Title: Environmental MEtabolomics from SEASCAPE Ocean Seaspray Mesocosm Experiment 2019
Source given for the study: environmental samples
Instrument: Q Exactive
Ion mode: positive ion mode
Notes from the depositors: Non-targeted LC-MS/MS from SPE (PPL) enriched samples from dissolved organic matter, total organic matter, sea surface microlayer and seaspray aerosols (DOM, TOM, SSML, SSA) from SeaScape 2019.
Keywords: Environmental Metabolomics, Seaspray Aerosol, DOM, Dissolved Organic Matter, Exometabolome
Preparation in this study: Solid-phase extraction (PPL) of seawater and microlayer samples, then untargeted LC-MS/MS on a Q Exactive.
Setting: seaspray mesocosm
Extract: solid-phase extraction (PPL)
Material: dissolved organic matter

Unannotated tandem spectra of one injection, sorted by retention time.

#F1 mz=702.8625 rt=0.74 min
90.9762 328
158.9637 665
226.9509 999

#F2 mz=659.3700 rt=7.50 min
658.3680 999
659.3704 840

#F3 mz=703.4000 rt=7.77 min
702.3948 999
703.3971 561

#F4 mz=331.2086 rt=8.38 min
229.1823 7
331.2091 999

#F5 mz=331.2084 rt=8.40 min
229.1822 5
331.2089 999

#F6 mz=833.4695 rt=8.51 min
833.4698 999

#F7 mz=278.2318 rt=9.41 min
105.0689 300
136.0747 284
170.0526 270
194.8166 268
200.1054 311
218.0816 572
218.1168 999
232.1328 747
233.1314 345
246.1118 628
250.1631 343
258.0087 449
260.1637 512
263.1054 476

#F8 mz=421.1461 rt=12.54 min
149.0230 323
167.0682 28
189.0540 71
193.0492 59
207.0646 113
255.1197 59
255.1561 82
277.0680 110
305.0635 563
305.0988 133
306.0667 25
421.1423 999

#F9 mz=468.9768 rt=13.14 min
169.0128 281
174.0671 631
175.0746 193
186.0154 108
300.9709 47
324.0620 32
326.9501 54
468.9767 999

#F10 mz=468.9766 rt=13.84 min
169.0128 215
174.0672 454
175.0751 140
186.0155 96
300.9711 45
324.0627 26
326.9513 53
327.0493 19
342.0724 18
468.9770 999

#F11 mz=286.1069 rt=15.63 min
214.0851 140
268.0966 999

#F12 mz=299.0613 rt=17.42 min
119.0847 836
149.0226 877
169.1004 672
197.1306 688
211.1102 714
225.1258 862
239.1429 999
239.1775 803
253.1575 955
253.1932 870
271.1685 708
281.1517 788
281.1909 993
282.1411 987

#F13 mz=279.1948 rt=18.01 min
135.1163 247
145.1009 404
149.0957 236
159.1165 276
163.1115 874
187.1478 291
191.1062 405
193.1219 252
201.1635 448
205.1583 834
219.1739 999
229.1583 346
247.1688 870
279.1965 796

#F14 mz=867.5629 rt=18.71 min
385.2157 73
795.5417 999
796.5467 351
867.5621 995

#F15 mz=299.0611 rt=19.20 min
145.1012 651
149.0596 441
159.1161 444
169.1011 524
211.1479 696
225.1269 739
239.1426 776
239.1801 439
243.2105 798
255.1747 796
257.1175 441
271.2053 976
281.1548 441
281.1900 999

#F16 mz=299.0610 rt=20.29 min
197.1317 976
199.1114 827
211.1472 854
239.1426 956
239.1792 761
243.1351 527
253.1956 999
267.1182 829
271.1092 913
271.2055 958
281.1523 543
281.1898 774
284.1187 907
287.9991 929

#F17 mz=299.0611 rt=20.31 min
93.0687 556
117.0534 553
145.0996 718
157.1011 463
159.1155 429
211.1087 602
225.1257 716
225.1620 846
239.1776 709
253.1571 888
253.1926 999
281.1871 991
284.1167 909
284.1502 424

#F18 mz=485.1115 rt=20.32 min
61.9451 62
89.0050 68
95.0849 69
109.1005 79
121.1013 80
134.8432 70
137.0954 70
177.0516 100
195.1162 75
222.1014 67
284.3192 70
444.2580 64
449.2664 215
485.1114 999

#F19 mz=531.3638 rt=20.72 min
78.9399 35
93.8859 41
121.1010 70
175.1111 39
319.7747 38
402.7919 45
411.3065 101
415.8396 43
471.0630 39
527.3850 58
531.3665 999

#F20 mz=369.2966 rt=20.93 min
368.3881 6
368.4242 439
369.2966 999
369.4275 121

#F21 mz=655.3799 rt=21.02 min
68.9915 75
68.9966 67
186.2211 107
194.1521 76
383.9839 66
449.7617 65
461.2510 330
498.1345 73
499.3005 77
593.3701 95
611.3912 999
617.3899 66
642.0331 112
655.3788 147

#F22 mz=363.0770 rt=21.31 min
82.0237 9
121.1000 14
135.1147 14
177.0896 14
207.9835 9
236.1541 16
250.0483 10
264.1478 11
282.1591 9
348.0532 36
363.0767 999

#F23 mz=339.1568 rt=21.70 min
142.9383 999
160.9492 46

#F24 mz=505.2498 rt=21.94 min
154.9921 999
178.9499 432
311.2920 91

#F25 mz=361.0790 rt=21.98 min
62.9517 18
62.9552 15
108.8904 16
116.0517 40
130.9809 18
132.0009 17
163.0499 16
164.8853 19
220.1729 17
319.8447 16
346.0556 52
361.0742 999

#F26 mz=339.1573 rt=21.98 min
58.9872 60
75.0123 64
142.9381 999
152.8703 82
212.1440 73
242.7704 77
305.2354 81
335.9944 83

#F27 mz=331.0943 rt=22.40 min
51.9740 22
79.0470 26
112.1429 24
161.8671 25
219.8456 36
228.0121 23
229.9288 24
321.9001 25
331.0940 999

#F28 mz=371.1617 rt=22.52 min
50.0723 28
53.0074 34
55.0501 33
59.0450 33
109.0514 31
113.9382 32
134.8799 34
148.1593 34
255.0827 83
329.1916 89
371.1633 999

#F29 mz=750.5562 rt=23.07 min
71.0848 106
95.0508 47
105.8667 47
107.0851 48
122.0087 49
327.0772 885
409.7625 49
453.2170 999
454.4594 52
530.9773 53
579.3585 374
597.9660 67
635.3499 50
705.4892 107

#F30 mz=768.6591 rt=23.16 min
83.0847 51
97.1003 66
111.1156 57
124.0381 42
126.0545 342
348.3239 77
358.3074 61
376.3202 999
377.3198 44
419.3575 46
768.6589 167

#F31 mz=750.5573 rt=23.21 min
71.0852 100
85.1004 93
327.0778 999
453.2186 936
579.3594 413
705.4818 62

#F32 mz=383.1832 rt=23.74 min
108.1349 50
142.9380 597
145.8533 43
207.7716 49
261.0107 46
266.8737 45
327.0764 77
383.1826 999

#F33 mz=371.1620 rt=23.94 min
56.9850 20
58.9589 21
86.8920 23
199.0606 23
202.1273 23
255.0841 85
260.0202 25
269.9984 27
329.1928 108
354.8824 22
371.1627 999

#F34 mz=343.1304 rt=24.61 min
98.0463 64
120.8731 75
120.8833 60
202.1600 62
214.7732 60
227.0518 139
235.1695 70
256.0236 60
335.2674 68
343.1317 999

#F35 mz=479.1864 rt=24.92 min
191.0360 476
203.0362 256
205.0517 278
246.0908 437
260.1064 999
261.1141 259
274.1219 899
275.1316 198
282.9929 263
288.1374 297
297.0081 220
301.0019 217
316.1683 386
474.1835 220

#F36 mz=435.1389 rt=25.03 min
114.9147 48
150.9089 51
198.1388 57
323.7307 57
362.2262 57
367.0642 85
367.1086 49
369.0815 273
389.1055 342
394.1117 77
407.1177 999
412.1238 414
430.1338 315
435.1395 98
